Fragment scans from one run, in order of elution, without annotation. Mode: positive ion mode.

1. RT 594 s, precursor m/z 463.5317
116.957 741; 210.114 861; 218.081 655; 273.125 672; 297.061 655; 325.065 723; 343.240 689; 350.167 672; 362.231 775; 393.204 637; 397.240 999; 400.226 723; 415.968 741; 423.249 723; 428.234 775; 447.394 655; 461.290 672; 461.324 672

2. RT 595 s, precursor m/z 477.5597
153.054 999; 232.131 764; 235.051 514; 237.210 558; 238.910 646; 255.096 529; 270.966 661; 277.181 544; 317.076 661; 411.887 544; 433.354 779; 441.267 646; 456.117 558; 459.284 602; 474.307 661; 474.339 573; 475.097 617; 475.326 940

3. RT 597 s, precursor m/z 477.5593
145.079 571; 153.058 999; 172.114 487; 204.954 571; 207.096 487; 229.105 500; 272.984 607; 338.710 511; 365.196 607; 384.876 547; 419.280 476; 459.288 928; 473.197 500; 474.343 654; 474.809 511; 475.099 856; 475.232 583; 475.503 523

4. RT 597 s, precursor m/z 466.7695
116.054 573; 194.998 415; 198.955 393; 206.035 483; 223.047 483; 242.283 539; 265.964 999; 323.002 393; 403.208 550; 424.343 393; 433.399 415; 463.295 449; 463.789 561; 464.281 426; 464.313 752

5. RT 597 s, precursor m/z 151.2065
52.946 65; 58.013 57; 83.067 89; 91.049 58; 106.061 71; 120.080 180; 121.098 79; 134.098 262; 135.103 999; 136.110 150; 137.110 79; 141.044 60

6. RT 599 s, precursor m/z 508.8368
133.980 226; 172.106 186; 173.087 226; 214.129 281; 299.186 231; 322.798 186; 358.288 281; 441.333 246; 442.327 407; 471.107 206; 476.283 221; 489.807 186; 491.429 201; 492.546 206; 493.672 246; 506.275 221; 506.328 201; 507.320 999

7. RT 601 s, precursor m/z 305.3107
135.881 318; 205.199 327; 216.900 382; 239.091 445; 303.101 363; 303.134 409; 303.145 999

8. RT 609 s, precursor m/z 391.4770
149.022 999; 150.025 149; 151.024 53; 158.965 47; 167.033 290; 279.157 59

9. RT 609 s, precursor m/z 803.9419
301.142 105; 413.266 999; 414.269 226; 415.273 46

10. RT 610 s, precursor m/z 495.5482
158.965 294; 206.968 118; 226.950 999; 236.870 115; 270.329 113; 284.322 115; 311.164 132; 362.924 145; 414.273 176; 415.284 129; 419.253 126; 424.209 115; 427.852 118; 435.233 145; 463.289 124; 492.547 261; 493.323 143; 493.550 124

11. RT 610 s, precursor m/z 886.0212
226.953 71; 413.267 427; 414.265 104; 494.568 277; 495.300 999; 495.572 94; 496.304 304; 496.592 40; 497.309 135

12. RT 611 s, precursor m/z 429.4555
109.098 290; 110.102 61; 155.094 74; 158.964 139; 197.119 69; 226.951 999; 227.954 131; 229.196 66; 267.267 66; 294.938 73; 311.299 136; 311.335 79; 359.161 63; 387.332 66; 391.309 79; 393.371 63; 427.271 66; 427.378 86

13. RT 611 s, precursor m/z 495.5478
108.074 241; 137.014 247; 158.965 850; 215.086 264; 226.949 999; 242.281 241; 247.192 258; 270.311 258; 283.178 258; 328.900 241; 341.091 333; 361.168 299; 362.930 258; 455.324 373; 456.326 287; 464.278 287; 492.556 253; 493.547 459

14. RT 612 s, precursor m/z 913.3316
158.958 76; 188.083 83; 224.062 76; 226.951 154; 260.186 82; 261.185 127; 374.893 102; 451.367 80; 520.580 94; 520.639 90; 521.368 92; 522.597 999; 523.601 449; 525.386 165; 526.390 154; 576.281 76; 583.885 78; 909.573 80

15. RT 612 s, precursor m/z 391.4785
120.980 44; 149.022 999; 150.024 165; 158.960 43; 167.034 292; 185.887 47; 226.065 45; 279.156 111; 280.155 51; 295.246 50; 316.234 47; 323.178 43; 333.281 57; 356.709 42; 375.270 42; 389.104 44; 389.259 46

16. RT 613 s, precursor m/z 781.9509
226.953 50; 241.810 47; 279.155 63; 301.144 91; 391.282 599; 392.287 130; 393.287 46; 413.267 999; 414.271 214; 441.294 61; 778.573 59

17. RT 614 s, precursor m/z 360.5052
158.961 999; 179.146 336; 185.023 327; 226.952 822; 227.962 522; 253.174 424; 305.153 309; 341.304 354; 343.207 345; 358.266 460

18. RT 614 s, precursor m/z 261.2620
170.056 999; 243.037 924; 259.281 999

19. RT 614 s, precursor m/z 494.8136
129.048 219; 140.049 231; 158.960 612; 184.890 219; 226.950 999; 239.175 283; 290.924 254; 294.941 341; 360.316 323; 362.913 248; 366.767 237; 369.179 231; 391.297 225; 391.447 271; 394.333 225; 409.127 254; 417.255 248; 427.255 254

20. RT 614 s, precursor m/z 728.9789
279.159 43; 391.282 999; 392.285 207; 393.287 45; 727.462 201

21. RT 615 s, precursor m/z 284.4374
103.943 770; 114.905 786; 125.134 721; 133.844 737; 134.095 671; 136.110 868; 168.176 786; 215.045 721; 220.125 901; 223.200 786; 224.146 671; 239.157 999; 266.284 999

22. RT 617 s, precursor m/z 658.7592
150.136 610; 158.964 469; 201.136 590; 228.140 639; 231.164 489; 247.145 469; 252.880 879; 278.142 550; 292.153 679; 293.155 769; 297.130 500; 374.157 989; 426.258 500; 457.266 520; 482.864 469; 486.291 999; 538.387 689; 598.410 709

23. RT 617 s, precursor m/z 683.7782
113.133 457; 214.115 626; 223.084 469; 224.978 506; 226.952 469; 247.136 542; 281.911 482; 331.141 542; 401.923 494; 409.231 542; 477.321 650; 478.311 530; 597.355 482; 613.239 506; 613.341 566; 654.766 482; 681.417 999; 681.506 469

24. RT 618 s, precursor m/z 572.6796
134.997 316; 148.044 299; 158.965 299; 175.108 500; 202.121 408; 226.953 321; 248.127 477; 266.140 402; 267.144 333; 348.910 333; 368.884 620; 400.245 947; 437.206 339; 504.884 293; 512.378 379; 555.279 316; 569.316 999; 570.316 890

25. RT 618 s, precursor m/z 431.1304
121.098 82; 154.999 85; 158.964 180; 159.113 82; 159.970 89; 221.262 97; 226.952 999; 230.976 80; 252.879 102; 254.206 104; 294.935 201; 311.293 83; 415.245 76; 428.277 99; 428.381 80; 428.719 76; 429.317 148; 429.420 76

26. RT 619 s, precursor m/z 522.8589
265.187 256; 270.315 612; 271.313 371; 385.892 306; 388.852 361; 417.742 251; 437.214 251; 453.308 266; 453.779 251; 457.265 261; 481.273 366; 485.779 251; 490.266 266; 499.810 271; 519.849 281; 520.578 999; 520.856 251; 521.302 246

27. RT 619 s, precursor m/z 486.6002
117.088 723; 180.218 615; 192.145 615; 213.010 999; 216.928 754; 232.138 554; 265.960 584; 276.929 661; 289.121 784; 295.112 584; 394.455 569; 419.232 569; 442.299 692; 443.346 677; 452.800 646; 483.262 754; 483.549 677; 483.711 661

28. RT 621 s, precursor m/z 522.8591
118.934 604; 170.012 679; 267.268 592; 268.294 543; 270.310 827; 349.122 679; 388.856 999; 417.239 555; 452.814 604; 478.337 790; 480.166 568; 484.172 555; 498.499 666; 501.324 604; 515.852 568; 519.369 629; 520.326 604; 520.587 839

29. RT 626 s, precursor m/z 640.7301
167.006 346; 172.125 467; 179.138 346; 200.099 363; 226.949 999; 311.293 346; 333.000 355; 422.031 411; 434.945 717; 436.938 371; 548.799 355; 569.311 427; 571.372 596; 573.408 355; 629.658 427; 637.354 355; 637.461 524; 638.416 363

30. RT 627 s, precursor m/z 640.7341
137.051 569; 173.118 694; 226.953 930; 265.161 597; 306.900 652; 316.237 652; 319.216 666; 376.206 624; 453.309 735; 459.309 611; 463.904 597; 553.293 569; 569.319 708; 569.369 999; 627.468 569; 631.467 583; 634.856 722; 638.435 597

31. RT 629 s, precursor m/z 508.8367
144.042 244; 243.120 239; 244.123 215; 252.879 229; 284.286 220; 289.203 292; 326.354 253; 395.721 191; 421.214 196; 425.147 191; 439.159 220; 444.319 215; 471.097 210; 491.426 406; 492.490 215; 506.341 253; 506.907 191; 507.326 999

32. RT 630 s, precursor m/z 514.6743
107.969 563; 128.159 494; 156.076 505; 158.962 689; 214.156 528; 226.951 999; 310.974 494; 357.175 666; 379.917 884; 381.815 551; 382.255 631; 423.848 505; 511.345 517; 511.372 700; 511.554 517; 512.000 678; 512.482 482; 512.572 528

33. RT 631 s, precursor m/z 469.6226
172.115 563; 214.261 257; 215.054 223; 226.952 206; 265.956 413; 266.966 206; 308.331 223; 325.054 212; 383.166 251; 390.333 223; 404.112 246; 434.759 223; 441.347 212; 466.542 603; 467.247 312; 467.362 368; 467.536 999; 467.796 351

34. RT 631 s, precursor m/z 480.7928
226.954 561; 235.140 516; 256.302 999; 265.965 483; 270.314 460; 344.232 449; 373.172 505; 384.132 471; 399.716 606; 441.230 505; 441.294 707; 442.295 741; 446.288 516; 455.341 527; 464.475 561; 465.827 527; 478.236 460; 478.509 573

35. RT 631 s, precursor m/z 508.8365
171.062 74; 226.948 75; 258.286 105; 270.313 75; 284.296 138; 318.786 75; 362.932 96; 371.160 74; 373.149 86; 406.206 88; 416.901 85; 417.218 85; 442.291 107; 461.227 83; 506.321 94; 506.562 90; 507.199 107; 507.330 999

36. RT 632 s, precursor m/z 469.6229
134.019 321; 155.138 380; 172.111 328; 174.115 343; 221.077 313; 264.961 403; 265.970 328; 281.247 358; 283.182 313; 286.038 380; 288.037 306; 290.090 343; 309.138 432; 337.150 403; 356.293 440; 401.943 343; 466.536 440; 467.535 999

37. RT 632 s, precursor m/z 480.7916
158.104 325; 226.951 666; 228.266 441; 239.080 458; 243.943 341; 255.799 317; 256.307 375; 273.948 317; 305.167 333; 307.123 317; 342.279 441; 343.222 350; 345.914 350; 364.891 317; 441.301 999; 477.302 358; 479.086 325; 479.245 625

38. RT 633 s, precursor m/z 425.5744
135.113 672; 141.148 749; 184.888 672; 207.117 845; 223.030 941; 226.960 980; 239.080 692; 288.922 692; 289.897 730; 303.300 884; 312.182 845; 354.174 672; 357.161 749; 360.352 711; 387.333 922; 422.805 999; 423.239 980; 423.427 845

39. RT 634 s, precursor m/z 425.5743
156.101 303; 162.048 360; 184.891 303; 200.097 311; 201.916 459; 213.118 303; 256.292 336; 291.159 418; 311.294 352; 338.148 295; 342.817 999; 358.150 377; 371.764 303; 385.241 377; 394.919 393; 406.456 360; 423.177 344; 423.234 385

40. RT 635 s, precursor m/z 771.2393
107.967 94; 133.987 130; 158.962 394; 160.118 100; 226.952 999; 255.016 84; 257.076 84; 290.941 88; 362.923 188; 372.146 88; 430.915 295; 462.248 86; 498.905 216; 499.902 128; 566.893 260; 569.387 88; 634.875 163; 769.456 100

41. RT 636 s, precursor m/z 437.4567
191.090 754; 236.980 754; 252.880 754; 252.908 736; 299.156 736; 300.979 841; 301.103 666; 315.153 684; 371.164 719; 372.941 614; 393.993 684; 407.052 754; 434.199 824; 434.269 684; 434.302 999; 435.226 877; 435.295 719

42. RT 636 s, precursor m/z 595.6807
158.964 359; 184.890 640; 195.051 447; 212.241 359; 226.951 999; 239.236 377; 242.079 351; 253.880 385; 257.111 385; 287.152 430; 320.194 543; 362.922 517; 480.418 412; 525.282 351; 526.299 421; 543.300 403; 558.372 359; 594.169 412

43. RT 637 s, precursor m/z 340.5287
131.169 859; 198.955 819; 207.088 759; 222.994 799; 275.873 819; 306.192 859; 326.175 839; 327.188 999; 338.342 479

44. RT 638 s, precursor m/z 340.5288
135.003 951; 175.092 999; 189.967 999; 205.037 926; 223.133 975; 284.287 902; 291.885 902; 301.145 853; 327.191 926

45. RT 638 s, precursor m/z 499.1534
122.094 84; 158.962 174; 173.118 110; 226.953 999; 229.979 125; 294.942 75; 320.867 99; 362.928 266; 364.935 77; 388.856 97; 430.911 130; 456.125 88; 463.291 77; 466.337 99; 496.293 143; 496.323 79; 497.327 97; 497.579 81

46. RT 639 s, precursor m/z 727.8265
197.974 512; 247.029 587; 250.128 787; 264.869 524; 291.154 524; 307.161 612; 337.152 749; 347.261 599; 362.925 599; 388.209 587; 468.871 562; 617.179 549; 648.416 537; 657.380 524; 658.619 599; 685.454 899; 686.426 999; 722.248 861

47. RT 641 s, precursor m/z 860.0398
158.968 41; 226.950 57; 441.299 999; 442.301 329; 443.304 56

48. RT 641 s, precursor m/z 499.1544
158.963 179; 226.952 999; 227.954 175; 235.158 90; 279.084 87; 294.938 146; 309.900 92; 318.884 89; 341.174 103; 362.927 208; 386.869 87; 430.914 119; 463.278 175; 495.565 148; 496.570 121; 496.966 94; 497.363 130; 497.572 105

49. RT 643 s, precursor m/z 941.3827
106.970 69; 226.952 232; 270.984 55; 385.177 52; 400.910 55; 430.902 85; 441.291 60; 442.305 86; 454.288 52; 467.322 56; 509.827 59; 522.599 999; 523.602 340; 524.536 63; 524.602 115; 587.852 52; 741.896 63; 891.379 66

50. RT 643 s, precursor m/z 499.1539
158.963 198; 226.951 999; 227.954 138; 276.148 79; 294.938 117; 320.868 81; 359.886 81; 362.918 278; 363.936 85; 388.846 111; 433.204 79; 456.342 100; 463.273 142; 496.329 153; 496.363 89; 496.579 150; 497.234 144; 497.321 81

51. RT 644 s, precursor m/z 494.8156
187.060 267; 226.952 999; 232.135 232; 268.299 247; 270.321 277; 325.962 217; 359.886 272; 362.933 430; 427.233 425; 430.911 306; 437.243 282; 450.500 247; 455.319 272; 455.394 252; 463.279 435; 489.816 217; 493.224 297; 493.311 292

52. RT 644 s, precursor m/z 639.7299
159.967 330; 184.892 401; 186.125 338; 226.952 816; 279.221 394; 283.264 999; 294.938 401; 297.286 324; 298.035 317; 311.281 302; 318.171 380; 540.336 359; 569.320 703; 569.365 345; 596.449 302; 607.412 324; 619.489 330; 637.535 401

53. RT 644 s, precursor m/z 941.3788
226.953 402; 265.959 164; 362.929 194; 398.809 78; 430.915 141; 441.296 123; 443.333 78; 519.045 78; 520.581 135; 522.598 999; 523.601 625; 524.596 192; 525.395 98; 526.364 78; 605.531 91; 670.893 84; 772.878 107; 939.599 89

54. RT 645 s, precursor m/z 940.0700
158.965 69; 226.953 226; 362.927 84; 433.254 62; 436.960 57; 441.317 59; 494.561 57; 522.598 999; 523.599 416; 523.655 55; 524.602 88; 529.308 62; 599.885 57; 661.398 125; 696.418 57; 855.333 63; 874.819 64; 937.566 57

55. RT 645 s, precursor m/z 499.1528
90.975 135; 158.966 268; 161.051 104; 175.011 100; 226.951 999; 271.145 94; 292.955 107; 323.116 94; 333.116 96; 362.929 331; 407.184 96; 441.303 170; 458.949 148; 463.270 102; 496.565 139; 496.829 96; 497.239 141; 497.283 124

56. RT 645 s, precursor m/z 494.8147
158.967 268; 175.040 208; 217.068 204; 226.951 999; 232.976 185; 288.151 213; 353.237 231; 362.918 352; 397.162 185; 428.291 204; 437.225 222; 453.781 217; 456.117 204; 463.287 190; 478.322 204; 487.811 208; 493.228 398; 493.270 241

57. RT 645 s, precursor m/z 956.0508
128.950 323; 135.009 433; 151.108 375; 158.968 551; 174.953 345; 216.916 323; 226.952 999; 294.940 367; 311.956 375; 430.912 500; 441.290 301; 535.454 331; 541.372 338; 651.739 316; 793.541 301; 820.767 294; 886.284 338; 887.812 360

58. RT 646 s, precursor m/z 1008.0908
182.894 45; 226.949 79; 336.933 40; 502.442 42; 634.879 50; 702.423 42; 939.594 999; 940.173 40; 940.599 837; 941.611 286; 942.606 44; 942.638 53; 943.591 42; 1004.869 61

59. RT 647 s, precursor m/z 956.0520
158.958 817; 169.103 623; 191.173 558; 226.951 999; 275.121 532; 310.921 700; 347.206 597; 371.222 545; 377.095 649; 394.092 571; 399.104 571; 430.930 558; 447.886 597; 528.883 558; 538.403 662; 592.812 778; 702.860 545; 832.856 895

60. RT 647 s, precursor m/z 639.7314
90.064 356; 143.088 412; 158.970 328; 226.950 741; 272.202 335; 283.269 999; 306.900 307; 315.166 307; 336.918 307; 433.176 356; 472.181 335; 513.270 391; 515.901 370; 569.309 475; 574.381 363; 596.382 321; 619.625 426; 637.378 615

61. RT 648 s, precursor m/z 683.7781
149.046 505; 158.957 999; 200.947 546; 205.091 474; 226.951 845; 265.264 618; 270.209 484; 329.199 567; 348.883 505; 420.940 484; 429.411 597; 433.183 505; 440.305 484; 441.329 536; 524.827 515; 673.896 484; 681.388 556; 681.434 556

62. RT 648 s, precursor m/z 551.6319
214.115 351; 226.958 298; 254.282 304; 263.127 304; 299.352 291; 342.116 291; 342.282 284; 346.909 324; 442.307 284; 481.262 337; 490.508 370; 503.249 357; 508.546 999; 509.551 701; 511.418 304; 549.258 337; 549.363 370; 549.615 489

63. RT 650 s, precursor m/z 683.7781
209.039 446; 226.950 380; 243.126 396; 251.092 388; 262.082 413; 278.952 471; 300.303 405; 311.956 388; 321.873 413; 370.368 413; 371.249 371; 419.215 479; 447.898 430; 453.287 371; 477.044 388; 480.352 371; 497.318 446; 613.340 999

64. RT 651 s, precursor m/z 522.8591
108.082 408; 122.095 539; 129.985 408; 173.080 400; 182.908 478; 184.888 851; 203.960 408; 226.958 434; 268.299 434; 270.317 513; 320.869 782; 388.855 504; 438.123 443; 510.476 469; 516.006 408; 519.850 434; 520.578 999; 521.306 895

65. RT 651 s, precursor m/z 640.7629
136.112 999; 225.157 566; 265.957 977; 283.263 866; 302.719 544; 304.122 644; 311.302 588; 440.307 555; 460.890 522; 471.124 699; 505.883 555; 509.541 577; 569.321 821; 572.315 533; 637.904 577; 638.437 533; 638.487 655; 638.607 744

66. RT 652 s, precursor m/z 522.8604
108.101 324; 151.988 285; 250.926 313; 270.318 758; 320.867 692; 388.854 406; 389.172 285; 409.277 263; 441.297 467; 442.297 648; 455.310 648; 456.835 384; 478.316 357; 490.326 368; 520.316 335; 520.575 999; 521.289 395; 521.345 434

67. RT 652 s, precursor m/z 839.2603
173.080 100; 183.023 97; 200.956 89; 226.952 999; 227.954 215; 228.960 89; 261.067 100; 265.965 182; 294.943 121; 362.929 128; 430.917 175; 447.985 84; 566.891 175; 634.866 145; 670.444 97; 702.861 147; 770.844 115; 771.482 180

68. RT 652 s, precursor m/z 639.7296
160.122 441; 226.951 924; 243.084 383; 252.264 483; 259.122 491; 272.196 441; 283.269 766; 396.918 383; 417.000 500; 420.885 391; 439.158 375; 520.577 424; 569.316 691; 570.304 408; 591.425 391; 618.630 500; 637.402 658; 637.474 999

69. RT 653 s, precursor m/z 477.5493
149.022 389; 165.010 398; 252.175 327; 253.292 380; 270.970 345; 287.174 495; 334.183 389; 441.306 999; 445.252 318; 457.399 433; 459.277 371; 474.248 336; 475.206 354; 475.310 460; 475.401 354; 475.444 451; 475.774 495; 475.809 495

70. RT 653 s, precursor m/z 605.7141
158.981 577; 159.111 468; 173.075 655; 197.975 694; 225.075 694; 267.969 375; 277.884 414; 304.178 414; 336.926 500; 401.942 726; 430.911 601; 442.311 383; 469.928 999; 472.902 460; 493.282 718; 545.373 531; 561.360 429; 602.329 445

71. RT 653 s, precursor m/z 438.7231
167.009 922; 179.096 691; 214.256 672; 222.107 769; 283.175 922; 288.919 807; 315.152 864; 371.166 999; 372.939 769; 395.294 615; 399.244 845; 400.218 672; 429.908 711; 435.221 864; 435.295 903; 436.396 672; 436.738 538

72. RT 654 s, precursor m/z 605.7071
150.125 619; 179.071 631; 207.065 325; 225.070 686; 226.952 441; 227.203 380; 265.965 564; 281.140 349; 292.964 337; 321.128 613; 362.933 313; 381.154 417; 493.277 999; 523.253 325; 541.009 313; 570.341 313; 571.354 337; 591.356 319

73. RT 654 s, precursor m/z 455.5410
144.140 623; 181.080 447; 214.252 482; 228.234 611; 289.087 741; 289.918 459; 300.969 529; 315.170 999; 320.145 505; 320.890 517; 371.166 564; 382.341 470; 413.267 576; 416.350 470; 452.486 999; 453.310 494; 453.481 706; 453.785 447

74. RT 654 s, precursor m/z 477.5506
158.960 388; 177.113 500; 275.115 453; 287.153 379; 288.041 361; 293.172 444; 304.219 361; 439.940 435; 441.300 379; 443.268 370; 448.005 407; 459.294 342; 474.462 916; 475.096 611; 475.175 352; 475.294 564; 475.413 777; 475.464 999

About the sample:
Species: Cyanobacteria
Instrument: maXis
Preparation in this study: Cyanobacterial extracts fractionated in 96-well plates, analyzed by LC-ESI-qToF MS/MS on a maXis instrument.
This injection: method: LC-ESI-qToF MS/MS, maXis
Title: Cyanobacteria
MassIVE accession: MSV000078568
